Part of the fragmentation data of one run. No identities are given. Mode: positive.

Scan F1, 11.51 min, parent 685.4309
strong (>30%): 685.4312
medium (5-30%): 123.0407 123.0793 209.0772 237.1078 255.1195 329.1549
weak (<5%): 95.0865 97.0652 99.0431 124.0866 137.0565 169.0847 177.0888 181.0823 183.0619 223.0923 251.1245 267.1219 269.1339 295.1492 353.1554 365.1882 369.1866 381.1871 383.1999 387.1939 683.3422

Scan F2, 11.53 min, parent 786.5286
strong (>30%): 124.0863 551.3248 607.3877 663.4499
medium (5-30%): 125.0884 255.1199 439.2036 495.2628 496.2688 552.3284 608.3933 664.4531 665.4543
weak (<5%): 97.0657 122.0956 123.0409 123.0804 137.0574 181.0829 195.0992 197.0794 209.0774 329.1552 385.1801 387.1926 443.2227 553.3318 784.5243

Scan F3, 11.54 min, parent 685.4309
strong (>30%): 685.4315
medium (5-30%): 123.0417 255.1189
weak (<5%): 97.0659 99.0438 115.0745 123.0808 124.0859 137.0954 179.0677 181.0823 195.0982 197.0756 209.0757 223.0921 237.1063 267.1195 311.1454 325.1565 329.1551 341.1536 351.1756 367.1745 369.1834 381.1831 385.1770 387.1960 683.5828

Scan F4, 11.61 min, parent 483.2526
strong (>30%): 124.0863
medium (5-30%): 97.0642 109.0667 109.0998 121.0619 121.1012 123.0406 123.0800 123.1190 125.0189 125.0905 137.0555 137.0956 138.0662 165.0517 165.0892 179.0648 181.0842 195.0977 197.0799 209.0791 223.0950 237.1104 255.1199 277.1353 295.1510 351.1765 481.2422

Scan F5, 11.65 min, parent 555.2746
strong (>30%): 95.0858 123.0410 123.0793 124.0859 137.0571 137.0950 139.0742 181.0824 195.0988 209.0775 237.1086 552.6313
medium (5-30%): 97.0636 99.0432 109.1011 113.0594 169.0844 179.0654 193.0825 197.0786 221.1143 251.1264 255.1179 267.1180 295.1523 309.1327 536.5370 553.2631

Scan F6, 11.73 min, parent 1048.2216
strong (>30%): 1048.2223
weak (<5%): 99.0421 99.0786 113.0593 115.0754 117.0892 123.0418 157.0856 157.1216 175.1311 215.1463 233.1713 254.1434 255.1176 371.2452 447.2855 525.2652 591.2957 621.4054 622.0209 641.3008 737.4998 795.5298 911.6309 1044.4841 1045.5063 1045.7395 1046.7107

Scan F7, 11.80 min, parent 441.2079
strong (>30%): 123.0409 123.0788 124.0863 181.0831 439.2306
medium (5-30%): 97.0647 109.1008 113.0565 121.0624 121.1022 137.0566 137.0942 151.1483 165.0518 177.0851 179.0672 179.1050 183.0621 193.0816 195.0990 197.0785 209.0780 221.1146 237.1068 237.1468 251.1242 255.1178 267.1193

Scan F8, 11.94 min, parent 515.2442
strong (>30%): 123.0411 123.0807 124.0859 137.0570 181.0817 193.0823 195.0982 197.0782 209.0772 211.0922 237.1084 255.1173 267.1177 513.2635
medium (5-30%): 139.0744 165.0526 179.1017 183.0616 221.1163 235.1284 239.0886 251.1252 253.1073 269.1381 283.1130 295.1485 297.1282 311.1459

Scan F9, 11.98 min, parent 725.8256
strong (>30%): 725.8262
medium (5-30%): 123.0420 137.0566 181.0821 193.0832 195.0995 197.0782 209.0773 211.0915 223.0925 237.1077 251.1211 255.1177 311.1465 329.1563 369.1877 381.1873 385.1794 685.4222
weak (<5%): 123.0781 253.1410 295.1512 307.1512 367.1689 380.2399 409.2186 425.2174 723.3702

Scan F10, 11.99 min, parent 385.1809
strong (>30%): 123.0414 124.0852 183.0613 255.1194
medium (5-30%): 95.0479 97.0634 121.0628 123.0812 125.0196 137.0544 137.0955 138.0639 139.0748 149.0979 153.0897 163.0747 165.0507 177.0872 179.0663 179.1042 181.0834 197.0776 237.1115 253.1067 256.1231 295.1492 311.1436 385.1846

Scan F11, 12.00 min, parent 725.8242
strong (>30%): 725.8253
medium (5-30%): 123.0413 137.0564 181.0843 197.0764 209.0787 237.1082 255.1197 369.1868 381.1875 385.1806
weak (<5%): 183.0618 193.0824 195.0983 211.0917 223.0909 235.1298 267.1198 283.1151 295.1490 329.1552 351.1750 353.1537 365.1898 387.1928 409.2184 425.2076 685.4277

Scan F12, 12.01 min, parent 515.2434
strong (>30%): 123.0408 123.0806 124.0866 137.0560 181.0825 183.0630 195.0991 197.0761 209.0766 223.0933 237.1091 255.1178 267.1210 325.1610
medium (5-30%): 121.0624 124.0462 139.0754 179.0658 235.1293 239.0845 251.1235 253.1021 253.1372 269.1330 283.1131 295.1516 311.1468 513.2576

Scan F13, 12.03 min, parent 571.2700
strong (>30%): 123.0410 137.0567 181.0824 193.0812 195.0987 197.0771 209.0766 253.1031 255.1188 295.1487 311.1435 313.1590 325.1602 329.1564 569.2877
medium (5-30%): 97.0653 124.0852 177.0870 179.0651 179.1058 183.0600 237.1054 251.1225 267.1181 283.1134 307.1499 569.2538 571.2646

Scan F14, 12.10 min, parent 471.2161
strong (>30%): 123.0401 181.0820 209.0770 223.0932 267.1181
medium (5-30%): 109.0627 121.0635 123.0797 124.0874 137.0580 165.0513 177.0864 179.0670 179.1037 183.0611 195.0961 197.0763 207.0980 237.1072 251.0889 251.1245 255.1133 265.1038 265.1372 283.1108 309.1281 339.1406 469.2390

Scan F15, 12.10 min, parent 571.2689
strong (>30%): 123.0408 137.0562 181.0815 193.0831 195.0982 197.0770 209.0767 223.0936 237.1086 253.1015 255.1190 313.1597 329.1547
medium (5-30%): 121.0622 123.0779 179.0683 183.0617 211.0937 221.1133 235.1306 251.1265 265.1024 267.1179 295.1491 297.1311 311.1445 325.1610 569.2920

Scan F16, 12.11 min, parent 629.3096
strong (>30%): 123.0414 137.0571 181.0827 195.0977 197.0778 209.0755 237.1077 253.1039 255.1188 295.1467 311.1471 313.1613 323.1434 325.1603 329.1546 341.1530 627.3192
medium (5-30%): 123.0813 179.0689 179.1043 183.0598 251.1239 267.1178 283.1154 309.1667 330.1578 369.1823 629.3037

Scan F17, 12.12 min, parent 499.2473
strong (>30%): 123.0410 124.0873 137.0568 177.0877 179.0650 179.1034 181.0834 193.0821 195.0989 197.0767 209.0771 223.0927 235.1303 237.1084 253.1027 255.1183 295.1504 497.2377 497.2630 499.2478
medium (5-30%): 121.0631 139.0727 183.0600 207.0968 251.1229 293.1703 325.1598 369.1877

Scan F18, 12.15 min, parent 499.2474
strong (>30%): 123.0409 177.0870 179.0669 181.0833 183.0613 195.0991 197.0755 209.0776 223.0930 237.1088 251.1220 253.1018 255.1184 295.1498 497.2645
medium (5-30%): 121.0620 137.0568 138.0618 163.0735 179.1018 193.0807 221.1130 235.1308 253.1386 265.1006 267.1190 293.1317 369.1851

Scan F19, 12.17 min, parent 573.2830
strong (>30%): 123.0404 137.0565 181.0830 195.0983 197.0766 209.0766 237.1076 255.1180 329.1534
medium (5-30%): 121.0613 123.0789 179.0677 183.0624 193.0817 211.0911 251.1246 253.1030 267.1181 271.1111 293.1311 295.1472 311.1424 313.1633 325.1598 369.1853 571.2667 571.4793 573.2866

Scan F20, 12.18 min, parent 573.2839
strong (>30%): 123.0409 137.0552 181.0830 195.0983 197.0766 209.0757 237.1072 255.1175 267.1171 311.1456 313.1613 329.1544
medium (5-30%): 153.0523 179.0681 179.1024 183.0602 193.0797 211.0924 223.0938 235.1252 251.1269 253.1018 253.1417 269.1344 283.1122 325.1595 571.2948 573.2844

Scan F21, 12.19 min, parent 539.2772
strong (>30%): 123.0411 123.0790 181.0829 195.0977 209.0766 223.0913 235.1306 237.1081 267.1184 282.2780 295.1132 295.1491 537.2565 539.2750
medium (5-30%): 124.0850 137.0568 163.0724 179.0672 179.1033 193.0825 197.0796 251.1258 253.1021 277.1360 293.1693 325.1621 351.1741 537.3029

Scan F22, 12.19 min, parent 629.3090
strong (>30%): 123.0415 137.0571 181.0834 195.0972 197.0780 209.0778 237.1082 255.1186 311.1462 323.1444 325.1592 329.1555
medium (5-30%): 179.0672 183.0605 193.0825 211.0908 223.0911 239.1254 251.1234 253.1373 267.1163 295.1469 309.1302 313.1571 327.1398 341.1532 369.1871 629.3077

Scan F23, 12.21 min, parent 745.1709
strong (>30%): 745.1706
medium (5-30%): 123.0410 137.0563 181.0818 197.0777 209.0776 211.0927 255.1187 329.1536 369.1843 385.1775 387.1947 443.2229
weak (<5%): 179.0674 195.0972 221.1158 223.0927 235.1268 237.1076 251.1242 253.1018 267.1178 311.1443 399.1981 427.2266 439.2287 441.2072 743.4765

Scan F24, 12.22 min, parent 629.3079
strong (>30%): 123.0406 137.0570 181.0833 195.0961 197.0770 209.0774 211.0931 237.1075 255.1189 295.1496 311.1472 313.1609 323.1443 325.1569 329.1545
medium (5-30%): 193.0838 223.0943 251.1228 253.1024 253.1402 265.1027 267.1198 327.1395 341.1558 369.1861 381.1848 627.3010 629.3124

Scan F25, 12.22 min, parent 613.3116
strong (>30%): 123.0397 137.0565 181.0820 183.0612 195.0990 197.0779 209.0778 223.0929 235.1265 237.1071 251.1250 253.1040 255.1186 267.1180 295.1502 307.1501 309.1299 309.1667 311.1444 313.1596 323.1460 325.1597 329.1544 341.1527 611.3153
medium (5-30%): 177.0876 179.0665 369.1847

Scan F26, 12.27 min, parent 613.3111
strong (>30%): 123.0397 137.0562 181.0829 193.0818 195.0968 197.0767 209.0766 223.0935 237.1052 255.1178 267.1184 295.1501 309.1290 311.1469 313.1597 323.1451 329.1565 341.1541 611.2968 613.3132
medium (5-30%): 163.0710 165.0527 251.1211 253.1035 307.1499 325.1604 327.1400 339.1379

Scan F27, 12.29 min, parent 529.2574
strong (>30%): 123.0413 137.0572 181.0822 193.0814 195.0981 197.0778 209.0770 223.0932 237.1071 255.1180 267.1180 283.1140 329.1561 529.2528
medium (5-30%): 177.0871 179.0661 179.1052 207.0969 221.1144 239.1250 251.1223 253.1017 281.1354 295.1489 325.1596 339.1781 341.1577 527.2399

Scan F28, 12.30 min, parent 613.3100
strong (>30%): 123.0407 137.0561 181.0822 183.0623 195.0966 197.0777 209.0771 223.0917 237.1088 255.1182 295.1476 311.1437 313.1611 323.1452 329.1551
medium (5-30%): 179.0679 193.0835 221.1122 267.1194 293.1348 307.1493 309.1678 325.1596 339.1388 341.1558 367.1724 369.1823 611.2996

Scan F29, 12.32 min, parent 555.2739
strong (>30%): 123.0412 137.0557 179.0652 181.0819 193.0813 195.0999 197.0763 209.0768 223.0948 235.1290 237.1081 251.1254 255.1181 279.1192 293.1306 295.1140 295.1512 309.1667 311.1435 552.6336
medium (5-30%): 179.1030 253.1037 267.1203 293.1710 307.1463 425.2149 553.2592 555.2705

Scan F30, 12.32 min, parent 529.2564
strong (>30%): 123.0417 137.0557 181.0828 193.0822 197.0770 209.0775 211.0925 223.0923 255.1172 267.1171 283.1134 325.1631
medium (5-30%): 121.0625 165.0540 177.0892 179.0674 195.0625 195.0978 237.1108 251.0887 251.1235 253.1034 279.1141 281.1328 323.1432 329.1529 367.1698 527.2681

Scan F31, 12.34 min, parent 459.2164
strong (>30%): 123.0407 137.0564 181.0815 183.0614 255.1178 269.1343 329.1577
medium (5-30%): 121.0615 124.0449 138.0654 177.0874 179.0681 193.0826 195.0991 197.0779 209.0777 211.0920 223.0930 237.1091 237.1467 251.1225 256.1236 267.1196 271.1131 325.1638 457.2415 457.3241 459.2173

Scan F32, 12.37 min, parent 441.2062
strong (>30%): 123.0414 137.0568 163.0718 181.0823 195.0997 197.0778 209.0766 235.1293 237.1083 251.1240 255.1186 295.1487
medium (5-30%): 121.0612 164.0796 165.0507 177.0885 179.0658 183.0616 193.0834 207.0967 223.0931 239.0856 253.1024 267.1159 283.1111 311.1444 439.2303 441.2097

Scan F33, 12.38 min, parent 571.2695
strong (>30%): 123.0411 137.0571 181.0824 193.0833 195.0984 197.0772 209.0781 221.1120 223.0919 237.1071 251.1256 255.1190 267.1169 295.1487 311.1451 325.1595 329.1536 569.2886
medium (5-30%): 121.0621 179.1036 211.0941 235.1272 253.1038 281.1334 297.1275 313.1597 323.1441 571.2732

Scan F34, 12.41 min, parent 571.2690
strong (>30%): 123.0409 137.0569 181.0821 195.0981 197.0756 209.0758 223.0924 237.1085 255.1169 267.1195 311.1424 313.1605 329.1558
medium (5-30%): 177.0881 183.0606 193.0819 251.1238 253.1038 269.1349 283.1113 293.1333 295.1495 309.1294 309.1658 325.1574 327.1411 341.1563 569.3089

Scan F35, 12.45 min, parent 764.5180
strong (>30%): 764.5192
medium (5-30%): 123.0414 137.0568 181.0834 195.0984 197.0771 209.0773 211.0918 223.0929 237.1089 255.1181 271.1106 329.1555 341.1545 385.1811 387.1944 403.1900 415.1883 443.2186 761.9935 762.2476 762.4959 762.7432
weak (<5%): 253.1049 357.1446 369.1847 381.1872 761.3742

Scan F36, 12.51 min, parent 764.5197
strong (>30%): 764.5193
medium (5-30%): 123.0404 197.0777 209.0774 255.1185 329.1525 387.1970 399.1958 403.1898 761.9998 762.2503 762.4991
weak (<5%): 137.0574 181.0829 195.0980 211.0939 223.0940 237.1106 267.1214 271.1139 295.1503 369.1887 381.1823 385.1830 397.1809 761.3818 762.7578 762.9957

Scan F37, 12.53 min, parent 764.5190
strong (>30%): 764.5216
medium (5-30%): 123.0417 137.0570 181.0848 197.0783 255.1193 329.1570 761.9935 762.2521 762.4983
weak (<5%): 183.0623 193.0823 195.0983 209.0779 211.0925 223.0927 237.1079 267.1202 271.1137 313.1601 325.1607 385.1811 387.2003 399.1970 403.1945 415.1930 461.2379 763.0058

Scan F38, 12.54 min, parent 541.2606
strong (>30%): 123.0413 137.0566 179.0665 181.0825 183.0646 193.0838 195.0987 209.0761 223.0938 235.1306 237.1090 251.1240 255.1196 267.1186 295.1513 539.2800
medium (5-30%): 163.0709 177.0869 197.0775 221.1158 239.0905 249.1102 277.1434 281.1357 283.1110 295.1144 351.1758 353.1934

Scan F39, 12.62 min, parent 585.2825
strong (>30%): 123.0405 137.0573 163.0700 181.0816 193.0838 195.0972 197.0764 209.0779 223.0942 237.1073 255.1174 267.1205 295.1521 311.1443 323.1477 325.1585 329.1552 341.1548
medium (5-30%): 179.0682 183.0619 211.0936 221.1164 235.1275 253.1048 283.1143 297.1295 313.1593 369.1877

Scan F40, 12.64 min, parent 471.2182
strong (>30%): 123.0420 181.0832 193.0828 197.0757 209.0778 223.0928 255.1183 267.1193 469.2371
medium (5-30%): 121.0611 124.0844 165.0515 177.0892 179.0650 179.1042 183.0633 195.0979 207.0983 211.0932 221.1167 237.1067 253.1394 265.1051 268.1226 281.1338 323.1452 325.1589 341.1551

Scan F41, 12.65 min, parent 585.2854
strong (>30%): 123.0410 137.0564 181.0829 195.0966 197.0768 209.0776 237.1082 255.1198 295.1515 311.1447 323.1444 329.1544 341.1553
medium (5-30%): 183.0629 193.0825 211.0933 221.1143 223.0937 235.1281 251.1264 267.1162 281.1324 283.1161 295.1143 313.1591 325.1268 325.1584 585.2869

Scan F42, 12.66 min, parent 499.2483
strong (>30%): 123.0413 137.0569 181.0833 193.0830 195.0983 197.0768 209.0772 235.1293 237.1089 255.1187 295.1517
medium (5-30%): 121.0620 177.0876 179.0668 179.1022 183.0612 207.0986 211.0938 223.0933 251.1235 253.1028 267.1202 311.1451 367.1689 369.1880 497.2360 497.2685 499.2556

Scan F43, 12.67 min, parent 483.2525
strong (>30%): 123.0411 137.0560 179.0678 181.0830 193.0812 195.0971 209.0784 223.0936 237.1089 295.1507 483.2591
medium (5-30%): 121.0615 177.0877 183.0630 197.0762 221.1142 235.1300 251.0898 251.1227 253.1023 267.1195 277.1411 291.1548 293.1338 309.1696 325.1588 351.1779 481.2457

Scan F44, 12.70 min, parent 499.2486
strong (>30%): 123.0411 137.0565 179.0676 181.0833 195.0980 197.0770 209.0768 223.0921 235.1297 237.1081 251.1246 255.1203
medium (5-30%): 139.0716 179.1037 183.0611 193.0822 221.1140 253.1034 267.1219 283.1148 293.1345 295.1474 309.1649 311.1432 369.1842 497.2300 497.2677 499.2470

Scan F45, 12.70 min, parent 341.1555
strong (>30%): 183.0612 209.0775
medium (5-30%): 121.0583 123.0410 123.0818 137.0557 138.0648 155.0666 163.0719 179.0677 181.0836 193.0866 193.1186 197.0777 211.0933 255.1185 265.0970 293.1358 339.1345 341.1553
weak (<5%): 125.0214 153.0482 184.0680 205.1196 210.0826 267.1230 269.1348 279.1190

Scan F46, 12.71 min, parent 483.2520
strong (>30%): 123.0415 163.0730 181.0812 195.0982 209.0777 223.0940 235.1278 237.1085 295.1498 481.2556
medium (5-30%): 121.0616 137.0567 165.0504 177.0884 179.0673 179.1038 183.0622 193.0819 197.0768 221.1136 251.0889 251.1253 255.1205 265.1035 267.1177 277.1378 351.1783 483.2552

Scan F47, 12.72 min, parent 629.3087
strong (>30%): 123.0406 137.0559 181.0829 195.0982 197.0774 209.0785 237.1106 253.1389 255.1190 295.1515 329.1550 341.1542
medium (5-30%): 179.0655 183.0624 211.0924 221.1134 223.0934 267.1206 269.1346 283.1109 309.1293 309.1684 311.1424 313.1638 323.1471 325.1597 327.1735 330.1586

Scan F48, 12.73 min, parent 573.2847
strong (>30%): 123.0406 137.0572 181.0852 197.0778 209.0767 255.1193 267.1183 295.1492 329.1551
medium (5-30%): 177.0861 179.0672 183.0620 193.0862 195.0968 221.1117 223.0938 235.1294 237.1089 239.1257 251.1231 253.1033 253.1401 269.1320 297.1269 311.1440 313.1595 571.2695 571.5040

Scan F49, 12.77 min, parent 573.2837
strong (>30%): 123.0412 137.0574 179.0671 181.0828 193.0836 195.0992 197.0770 209.0773 223.0945 237.1075 255.1200 295.1522 329.1552
medium (5-30%): 183.0639 211.0922 235.1299 239.0872 251.1244 253.1042 267.1180 283.1115 293.1332 313.1607 323.1430 325.1615 571.2767 571.4729 573.2862

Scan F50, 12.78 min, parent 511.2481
strong (>30%): 123.0413 137.0566 177.0891 181.0821 195.1002 197.0765 209.0771 223.0946 237.1097 253.1012 265.1035 267.1192 283.1140 295.1161 323.1436 509.2599 511.2446
medium (5-30%): 121.0620 179.0667 235.0950 235.1321 249.1086 251.0907 251.1228 279.1532 281.1350 309.1355 323.1808

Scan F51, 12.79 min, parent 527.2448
strong (>30%): 123.0412 137.0572 181.0824 193.0839 195.0987 197.0767 209.0770 211.0929 221.1150 223.0911 235.1297 237.1090 251.0895 267.1198
medium (5-30%): 163.0721 177.0882 183.0616 205.0836 251.1255 255.1186 279.1194 281.1322 283.1119 309.1639 323.1448 399.1945 525.2719 527.2425

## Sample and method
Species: Homo sapiens
Acquired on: maXis
Study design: Untargeted LC-MS/MS of human fecal swab extracts to test swab collection and wash extraction for a feeding study. Samples are fecal swabs, run with extraction blanks and standard mixes.
This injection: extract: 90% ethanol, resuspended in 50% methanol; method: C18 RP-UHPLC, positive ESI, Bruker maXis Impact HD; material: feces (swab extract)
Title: feeding study
Tags: human, fecal, swab wash test
MassIVE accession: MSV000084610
